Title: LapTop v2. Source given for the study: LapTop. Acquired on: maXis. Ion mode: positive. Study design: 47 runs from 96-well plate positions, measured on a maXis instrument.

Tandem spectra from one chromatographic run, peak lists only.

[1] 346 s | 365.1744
105.0683,711 106.0776,756 115.0075,999 119.1080,772 122.8613,696 127.0759,893 136.0846,696 182.0691,681 185.1083,711 188.0991,923 189.0357,787 209.1297,832 213.1025,848 249.0340,756

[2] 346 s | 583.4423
80.9978,115 107.0849,168 137.0630,143 157.0968,141 184.0736,157 211.1013,115 244.7565,104 379.2761,108 417.2715,159 527.3362,124 563.2796,108 568.3600,113 569.3842,113 581.3633,999

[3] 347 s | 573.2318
105.0319,363 149.0567,449 227.1293,999 229.1624,315 233.0765,631 319.1791,373 365.1335,335 373.1949,339 381.0886,626 385.2308,712 451.1293,488 461.2429,426 557.2850,339 571.3834,741

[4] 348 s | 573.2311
147.1141,672 149.0573,612 149.0925,672 161.0949,913 187.1458,594 193.1196,655 227.1228,637 267.1555,629 385.2382,999 503.3340,706 557.3277,715 559.3242,612 571.3137,913 571.3679,973

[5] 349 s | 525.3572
107.0815,706 133.0995,999 139.0828,586 163.1125,660 171.9114,605 175.1412,715 183.1198,550 184.0769,971 191.1055,797 222.1609,623 231.1718,550 245.1331,751 429.3035,797 523.3299,770

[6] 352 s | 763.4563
146.9822,104 221.0559,55 321.1443,216 365.1353,106 421.2327,999 422.2343,219

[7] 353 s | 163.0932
52.0209,65 77.9050,67 78.9740,63 89.9689,54 105.0331,999 106.0340,142 115.0492,62 120.0801,60 145.0546,49 161.0976,111

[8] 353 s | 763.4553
146.9828,132 203.0464,79 221.0556,101 227.1248,76 321.1421,328 322.1430,59 347.2328,68 365.1350,317 366.1348,85 421.2335,999 422.2368,222 423.2651,130 423.2934,68 761.4845,58

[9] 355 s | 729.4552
125.0952,208 133.0980,172 144.0812,166 157.0839,311 184.0736,215 275.2046,192 365.1319,212 366.1357,221 385.2673,180 387.2457,264 469.3471,999 470.3559,194 725.4439,204 729.4582,302

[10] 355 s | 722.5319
125.0015,109 167.0678,83 184.0734,999 227.1295,111 229.1686,72 273.1831,66 277.1794,62 301.1608,92 365.1321,116 377.2148,62 379.2472,64 381.1052,225 383.1119,86 703.4342,74

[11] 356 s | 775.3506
125.0965,75 151.0759,56 163.1144,70 184.0783,68 227.1302,62 244.1067,49 365.1367,999 366.1385,237 367.1453,85 433.2498,62 435.2654,70 436.2656,55 437.2842,58 773.4426,58

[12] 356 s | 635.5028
105.0689,66 163.1067,72 184.0732,206 277.1794,64 295.1924,70 313.2673,62 365.1365,999 365.1831,111 366.1352,295 367.1465,82 632.3393,72 632.3965,100 633.3439,79 633.4167,89

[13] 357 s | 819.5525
127.1117,418 157.1042,458 171.1006,502 184.0715,837 227.1258,389 313.2698,605 365.1378,399 447.2573,482 478.2819,423 519.3235,384 563.2318,999 815.4962,640 816.5310,536 817.4840,670

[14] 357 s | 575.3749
110.1068,177 175.0919,174 201.1283,222 331.1889,999 332.1888,230 365.1383,514 366.1384,449 375.2397,191 387.2139,421 391.2043,317 511.3441,227 572.3179,227 573.3190,250 573.3826,455

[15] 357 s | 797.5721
107.0844,196 119.0841,231 125.0963,378 129.0674,196 149.0886,212 171.0982,310 184.0752,308 189.1039,292 217.1466,341 313.2702,999 331.2765,205 455.3835,378 793.5255,201 795.4769,439

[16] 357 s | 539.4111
119.0928,213 137.0955,199 151.1116,270 173.1441,233 177.1276,226 184.0654,202 223.0923,206 252.2481,219 303.2332,219 337.2004,202 349.2441,209 525.3514,290 537.3394,999 537.4110,297

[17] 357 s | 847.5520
211.0948,146 243.0768,130 347.0957,287 348.0977,160 405.1379,410 429.1707,780 430.1741,199 497.3141,327 591.2240,999 592.2336,209 659.3587,550 660.3702,127 685.4125,588 686.4135,255

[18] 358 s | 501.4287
91.0546,234 97.1030,198 125.0960,247 171.1011,963 227.1276,763 228.1357,277 243.1258,221 245.1393,999 313.2764,426 314.2807,200 375.2351,170 483.3795,164 484.3654,164 499.3101,324

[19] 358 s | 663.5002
125.0961,535 163.1120,420 171.1005,288 184.0719,302 205.1222,178 223.1318,211 227.1260,855 228.1328,160 245.1393,645 313.2752,650 365.1368,999 366.1391,220 483.3647,197 661.4406,348

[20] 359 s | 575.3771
121.0989,135 125.0986,126 193.1189,108 207.1043,111 209.0752,113 233.1502,120 269.1602,120 301.0970,114 332.1888,111 365.1440,126 559.3244,108 573.3222,126 573.4043,264 575.3737,999

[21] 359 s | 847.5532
184.0739,209 211.0988,198 227.1274,213 329.2115,185 347.0935,244 365.1325,196 429.1761,368 497.3028,398 591.2297,999 659.3610,474 685.4047,322 844.5879,255 845.4700,187 845.5201,261

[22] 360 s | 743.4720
97.0995,75 107.0844,56 109.1007,55 125.0968,141 171.1021,392 189.1085,56 227.1254,173 239.2363,103 313.2719,125 403.2827,188 483.3683,999 484.3700,387 485.3741,100 739.9633,76

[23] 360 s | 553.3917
133.0990,519 165.0914,999 177.1184,343 193.1217,503 227.1276,347 245.1464,460 245.1910,418 253.1144,339 263.1968,488 291.2010,827 365.2270,562 393.2293,550 409.2215,406 551.3537,761

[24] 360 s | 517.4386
96.0531,185 107.0844,214 133.1002,266 171.1026,480 175.1570,165 227.1250,289 245.1388,332 255.1071,222 293.1792,214 333.1763,170 457.2503,222 481.3480,168 482.3586,191 515.3682,999

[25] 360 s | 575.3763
109.0619,222 109.1004,276 227.1293,234 249.1398,209 279.1628,207 293.1781,337 347.2208,222 365.1309,368 391.2053,292 405.2277,234 573.2828,295 573.3425,425 573.4062,862 575.3686,999

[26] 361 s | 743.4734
95.0847,65 97.1028,104 107.0883,63 109.1014,77 125.0964,205 153.0909,68 171.1006,250 227.1279,141 239.2388,89 245.1357,56 403.2767,98 483.3669,999 484.3707,323 485.3742,55

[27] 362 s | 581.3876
107.0829,152 125.0953,196 171.1040,214 211.0958,406 227.1267,169 301.1377,602 302.1438,225 371.2422,248 391.2051,229 393.2245,523 394.2238,213 437.2150,254 579.3148,999 579.4614,121

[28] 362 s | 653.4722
121.0613,104 121.1006,81 123.0861,81 124.9985,164 125.0949,79 153.0924,82 155.0831,84 159.0768,80 184.0732,999 258.1534,81 333.2187,82 465.2968,150 651.4093,478 651.9059,364

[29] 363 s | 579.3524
301.1412,999 302.1447,172 393.2208,30 437.2102,33

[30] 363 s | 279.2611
93.0340,31 121.0287,270 122.0303,35 149.0236,999 150.0259,116

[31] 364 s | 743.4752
109.1006,349 135.0824,207 171.1043,696 189.1079,235 227.1297,321 228.1248,228 245.1384,405 293.1753,243 313.2751,308 467.2451,276 483.3674,999 484.3727,433 485.3758,196 739.4649,194

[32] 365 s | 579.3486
189.1093,156 209.1137,121 227.1367,106 248.1402,129 263.1603,108 293.2175,124 301.1416,999 302.1430,214 319.2288,143 576.2851,162 576.3190,157 577.3472,111 577.3782,186 579.3564,295

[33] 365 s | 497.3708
121.0988,449 123.1157,396 159.1159,463 161.1300,576 209.1209,409 258.1151,443 274.1945,402 310.2030,402 337.2621,456 413.0168,402 479.3692,583 483.3112,516 494.3093,556 495.3345,999

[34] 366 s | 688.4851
95.0826,90 125.0952,111 146.9810,205 171.1011,87 184.0701,72 227.1276,101 483.3707,117 505.3499,999 506.3538,450 507.3603,74 629.3420,925 630.3423,516 685.4342,211 686.4317,149

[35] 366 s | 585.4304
153.0997,318 171.1143,333 227.1221,530 255.1778,424 261.1540,343 301.1413,454 305.2109,368 357.2292,384 379.1479,333 467.3615,379 471.3159,373 567.3349,368 582.3364,389 583.3560,999

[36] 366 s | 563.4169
157.1005,197 191.1080,219 223.1279,223 227.1305,190 267.1539,331 305.1406,211 367.2257,204 377.2661,268 417.2194,216 445.2519,195 445.2976,197 505.3243,204 519.3293,195 561.3370,999

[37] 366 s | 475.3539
111.8960,469 135.0842,492 204.1188,607 207.0985,707 207.1414,692 208.7587,446 279.1392,453 341.2302,461 342.1368,453 345.2150,430 352.6925,469 365.3216,453 473.2836,999 473.3310,845

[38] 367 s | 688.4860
146.9803,185 171.0978,157 184.0741,385 227.1233,164 313.1612,161 393.3052,143 431.2816,157 449.3090,134 505.3505,999 506.3539,336 507.3651,125 629.3438,608 630.3469,245 685.4247,167

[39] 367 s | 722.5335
107.0835,33 124.9995,95 125.0950,33 184.0733,999 185.0748,98 213.1219,31 227.1308,42 249.1500,34 259.1757,33 537.3583,31 719.3832,43 719.4611,51 720.4310,42 720.4746,60

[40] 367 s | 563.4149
107.0835,163 177.1177,141 211.0923,203 225.0748,137 233.1215,164 265.1341,188 267.1196,147 267.1603,273 319.2262,173 338.2427,142 347.2181,174 505.3053,147 560.3438,141 561.3383,999

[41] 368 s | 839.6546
125.0969,401 143.0875,378 184.0705,999 184.0934,331 185.1182,327 237.1111,350 241.1407,497 311.1972,322 419.2737,442 500.7603,318 697.3586,318 835.4879,304 837.4459,488 837.5499,994

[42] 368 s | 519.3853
95.0870,83 135.0809,81 171.1014,72 172.1097,105 184.0762,75 189.1092,97 191.1075,95 227.1280,158 231.0842,71 311.2654,73 481.3519,122 516.3676,238 517.3328,194 517.3835,999

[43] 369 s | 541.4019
109.0972,175 121.0977,160 141.1320,124 191.1770,140 217.2006,164 227.1260,178 245.1385,146 319.2229,194 403.2509,175 503.2959,140 521.3459,124 538.2743,121 538.3611,180 539.3527,999

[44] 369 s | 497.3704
102.0632,624 109.1014,687 125.0970,552 153.0915,656 178.1425,560 191.9064,648 227.1301,744 319.2275,656 431.2793,687 479.2957,544 480.3817,999 494.3145,663 494.8068,536 495.3300,576

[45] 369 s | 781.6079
147.1159,386 159.1197,378 161.0931,341 171.1023,280 184.0730,325 245.1319,288 289.1415,292 399.2284,390 437.2136,439 525.2639,301 651.3300,305 777.4434,276 778.4763,471 779.4366,999

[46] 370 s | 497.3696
133.1006,821 171.0965,585 184.0733,585 207.1304,601 232.1284,542 245.1447,703 337.2812,711 425.8458,669 430.1778,550 477.3223,542 494.3143,745 494.3515,762 495.3098,585 495.3391,999

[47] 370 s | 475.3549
109.0982,832 177.1137,687 210.1175,645 211.1304,822 263.1203,895 314.1479,593 373.2784,635 390.2329,760 404.7506,624 429.3329,781 472.3014,739 473.2876,676 473.3068,624 473.3417,999

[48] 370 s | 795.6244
151.1135,789 184.0723,957 193.1174,755 227.1258,604 275.2061,621 379.2959,630 427.2844,646 443.2383,604 531.3721,621 539.1055,621 549.3297,697 791.4716,865 792.4531,999 793.4848,672

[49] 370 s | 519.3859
128.1193,105 133.1133,85 144.0695,77 169.1564,79 171.1047,125 184.0751,95 189.1174,154 227.1323,161 245.1419,130 275.1936,95 311.2604,134 329.2502,77 446.2451,80 517.3709,999

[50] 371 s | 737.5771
119.0843,357 137.0927,326 153.0927,436 184.0759,739 302.2043,330 321.2008,370 393.2612,339 400.2187,379 419.2484,396 547.3190,519 733.4537,423 733.5097,396 735.4493,999 735.4554,964

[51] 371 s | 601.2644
105.0313,123 133.1041,86 157.0285,116 161.1405,87 163.0759,123 233.0780,821 234.0796,176 261.1137,90 365.1314,91 381.0931,999 382.0953,259 421.1272,90 479.1663,425 480.1653,262

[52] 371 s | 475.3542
121.1022,265 163.1484,246 177.0916,333 188.1129,231 201.1781,227 255.1689,344 267.1784,223 333.1869,288 353.7883,235 366.1970,223 437.2740,261 455.3673,223 472.2867,352 473.3449,999

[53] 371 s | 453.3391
45.0445,740 146.0934,740 155.0945,999 161.0980,900 177.1180,752 193.1244,790 193.1702,778 257.1835,715 338.3156,778 372.1574,740 391.3414,765 450.2886,962 450.7934,790 451.2974,765

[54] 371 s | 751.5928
89.1239,304 155.1020,387 191.1017,343 211.0897,295 227.1248,286 228.1335,330 323.1746,312 433.2559,308 549.2970,365 563.3522,290 565.3643,317 747.4309,396 749.3848,405 749.4453,999

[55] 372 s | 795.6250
184.0757,999 185.0745,389 221.1190,421 227.1275,352 259.1517,342 291.1533,410 393.2201,484 399.2406,368 447.2829,421 695.3920,410 791.5201,437 792.4564,447 792.5341,358 793.4840,873

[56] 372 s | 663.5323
125.0013,206 149.1363,130 171.1225,125 184.0727,999 185.0782,105 351.2140,109 365.1335,280 433.2642,114 455.3181,109 475.3132,119 493.3242,112 506.2941,129 629.4114,108 661.4225,230

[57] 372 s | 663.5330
107.0900,196 119.0874,128 124.9973,165 184.0744,999 185.0822,169 249.1660,186 251.1265,152 365.1373,235 377.2242,150 419.2116,125 439.2157,150 461.3066,159 661.4051,377 661.4186,361

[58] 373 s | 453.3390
99.0819,650 119.0907,650 133.8945,650 171.1354,782 177.1100,650 202.0957,638 221.1337,626 264.1889,734 299.2542,626 356.2273,638 370.3718,638 429.2584,626 442.9577,650 451.2929,999

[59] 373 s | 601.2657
125.0966,158 163.0740,222 185.1355,196 219.1010,182 233.0784,839 234.0785,187 381.0919,999 382.1013,341 409.1229,238 419.2686,203 479.1662,480 598.3418,165 599.3661,231 599.4234,162

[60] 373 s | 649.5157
107.0825,279 125.0918,211 184.0724,876 193.1231,230 249.1095,221 262.1437,208 293.2066,374 319.1867,184 605.3583,233 636.3999,218 641.3658,190 646.4165,230 647.4117,999 647.5150,208

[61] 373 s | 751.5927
184.0730,689 227.1293,306 269.1540,262 305.2036,298 449.2072,250 521.3442,298 564.3288,355 567.3818,286 711.4792,290 731.4064,290 747.4727,387 747.5569,286 748.4508,330 749.4379,999

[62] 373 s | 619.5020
109.1023,385 123.0421,374 149.1399,363 161.0944,395 161.1253,470 188.1265,347 227.1239,342 297.1869,347 317.1613,390 321.2328,620 378.2238,347 475.3430,449 617.3649,331 617.4017,999

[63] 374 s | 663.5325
149.0955,272 181.0884,304 184.0733,999 227.1308,243 251.1230,220 264.1306,214 319.2328,278 375.1823,266 401.2667,226 505.3251,220 519.3361,220 545.3420,261 645.3820,217 661.4386,434

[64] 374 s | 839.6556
125.0940,547 133.1132,496 152.8048,489 184.0726,962 209.1178,583 211.1332,671 463.2614,554 511.3330,620 538.3205,496 541.3143,576 563.2965,503 707.4819,678 751.5175,525 837.5225,999

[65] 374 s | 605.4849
116.9026,375 144.8581,375 159.1113,401 199.1046,452 284.7323,369 337.1022,731 419.2332,439 519.8377,375 560.6048,458 567.3437,363 589.3552,401 597.9260,394 602.3752,413 603.3814,999

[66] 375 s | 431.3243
131.0837,392 146.0933,379 159.1154,594 181.1347,385 255.2545,405 272.1702,366 381.3743,385 385.6892,366 392.0965,411 393.3373,790 411.3599,431 428.7681,398 429.2565,732 429.3161,999

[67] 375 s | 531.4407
151.0840,286 165.0665,267 171.1171,315 195.1318,291 216.1439,315 227.1253,495 253.1397,286 295.1888,325 311.2641,368 321.2290,262 417.2596,271 462.1491,276 513.3325,291 529.3568,999

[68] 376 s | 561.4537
107.0854,678 135.1190,401 143.0900,413 153.0552,364 177.0896,469 194.1247,444 249.0937,401 263.1136,413 283.1365,376 333.1976,395 375.2495,524 547.3590,796 559.3442,999 559.4274,407

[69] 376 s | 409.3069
64.9649,519 93.0733,650 140.0685,640 152.1124,529 157.0993,999 161.1378,519 187.0777,590 195.0596,569 215.1394,539 245.9121,569 247.1766,549 355.2707,519 407.2044,559 407.2729,979

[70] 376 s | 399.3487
128.9297,331 147.1140,310 151.0083,324 158.8539,331 161.0520,303 167.1449,351 205.1118,331 223.1311,317 227.1052,538 243.1322,303 258.1888,372 287.1667,303 311.2956,999 397.2905,517

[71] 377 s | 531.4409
117.9130,208 119.0846,267 121.0670,284 125.0933,237 135.1167,198 153.0875,198 159.1246,201 262.1424,218 326.2702,195 376.3424,191 447.2701,195 473.3128,257 473.3720,201 529.3499,999

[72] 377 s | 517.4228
95.0889,130 162.0933,124 163.0695,130 208.1158,126 214.0498,135 218.2098,124 229.1354,135 247.1297,130 293.2268,169 339.1862,146 419.2534,122 471.3252,171 497.3354,122 515.3635,999

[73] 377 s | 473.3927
93.0695,666 105.0692,975 157.0694,691 174.1006,654 181.0830,654 185.8422,654 217.1331,703 313.2036,975 346.7059,666 390.7118,666 444.1006,703 470.2983,678 471.3005,691 471.3314,999

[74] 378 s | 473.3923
107.0822,791 111.0772,571 125.0064,648 133.1010,999 187.1675,571 191.1468,714 202.0871,604 233.1534,823 239.1857,593 245.0833,637 253.1967,659 315.2094,626 376.0144,703 471.2679,736

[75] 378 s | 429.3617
106.0777,589 107.0856,704 146.0740,730 148.0853,589 155.0678,615 159.1122,602 193.0678,666 215.1770,615 233.0593,999 251.1158,615 272.8398,653 289.0637,679 402.1779,615 403.6788,768

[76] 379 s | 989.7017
155.1043,465 171.1001,524 184.0726,383 352.2114,388 379.2093,398 481.3103,403 547.3658,417 572.3071,461 659.3567,441 660.3511,640 733.3565,999 734.3758,388 751.4218,412 987.5767,592

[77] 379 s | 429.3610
105.0751,821 107.0869,966 109.0995,821 110.1050,725 119.0930,741 134.0580,806 143.0831,854 145.0977,854 157.1046,789 166.0759,789 169.0961,789 314.2079,789 318.1256,902 339.6742,999

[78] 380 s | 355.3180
99.0801,943 107.0817,999 144.0839,999 146.0358,792 183.1174,735 188.0448,981 188.1457,716 195.0626,735 206.0787,792 228.0655,886 234.0777,754 235.1803,848 321.2224,735 353.1866,848

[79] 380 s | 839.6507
93.0704,512 125.0911,463 140.1064,413 184.0739,524 335.1897,401 343.2298,426 463.3048,463 475.3117,536 499.2968,468 821.4896,413 836.4817,783 836.5198,573 837.4766,734 837.5426,999

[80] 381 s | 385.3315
96.9949,999 98.9751,779 107.0878,899 125.0598,899 138.9811,799 159.1173,759 161.0849,919 175.1413,939 183.0311,759 229.1537,799 233.0837,839 247.0830,799 286.1468,759 383.2719,779

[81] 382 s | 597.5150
153.0839,147 161.1291,199 163.1130,241 209.1229,227 227.1282,187 263.1410,201 271.1618,208 279.2175,192 297.2318,175 315.1977,149 325.1992,999 371.2313,178 559.3534,151 595.3669,201

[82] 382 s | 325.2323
79.0304,408 153.0284,459 165.1251,347 167.0471,500 167.0677,296 170.1014,438 183.0685,449 244.2681,632 269.1281,999 307.2806,224 321.1646,235 323.1812,408

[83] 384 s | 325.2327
98.9682,521 123.0774,510 123.1149,340 151.1183,383 163.1102,372 165.0844,404 167.0627,436 170.1613,468 171.0756,638 179.0817,383 237.1910,521 269.1358,999 281.1233,468 323.1888,383

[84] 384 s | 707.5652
123.0818,447 125.0931,307 184.0730,999 209.1198,334 211.0991,325 227.1227,773 311.2502,384 405.2816,316 437.2119,352 547.3597,393 564.3637,298 704.4852,348 705.4165,619 705.4563,674

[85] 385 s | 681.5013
124.9961,293 153.0904,287 155.1063,269 184.0742,248 227.1228,434 493.3284,382 494.3357,296 497.3409,226 521.3451,342 663.4658,257 677.4924,318 678.4138,345 678.4811,296 679.4366,999

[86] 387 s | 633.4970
159.1151,253 163.1080,344 165.1307,249 175.1548,269 203.0612,261 217.1558,365 264.1732,245 289.1671,315 317.1698,999 318.1736,274 333.1706,439 402.2427,278 474.3923,274 631.4091,572

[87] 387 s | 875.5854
199.1499,270 237.1486,259 305.1417,252 347.0943,386 369.2367,428 405.1346,284 430.1678,284 525.3362,280 565.3802,287 591.2261,382 857.5125,284 873.5120,323 873.5551,799 875.5838,999

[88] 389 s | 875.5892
141.0968,811 172.1047,999 184.0692,979 227.1266,821 296.1563,791 337.2060,890 351.2135,861 367.2357,772 505.3510,890 525.3846,722 661.4030,761 687.4011,989 872.5167,732 873.5087,831

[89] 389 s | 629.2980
105.0341,897 105.0716,523 135.0766,475 135.1191,457 261.1061,999 317.1688,897 319.2280,451 325.2048,608 333.1642,433 341.1891,433 409.1268,662 459.2598,439 507.1980,469 627.3782,469

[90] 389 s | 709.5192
125.0922,48 170.0957,34 175.1456,44 184.0751,38 193.1204,44 227.1256,39 249.1158,45 355.2818,34 391.2429,35 437.2135,51 521.3408,74 533.3218,42 705.4454,49 707.4904,999

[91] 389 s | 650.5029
120.9162,79 121.1009,87 125.0944,101 137.0930,79 177.1233,102 184.0731,999 185.0767,172 345.2034,103 363.2765,88 365.1396,216 403.3235,88 647.4033,222 648.4120,107 648.4479,124
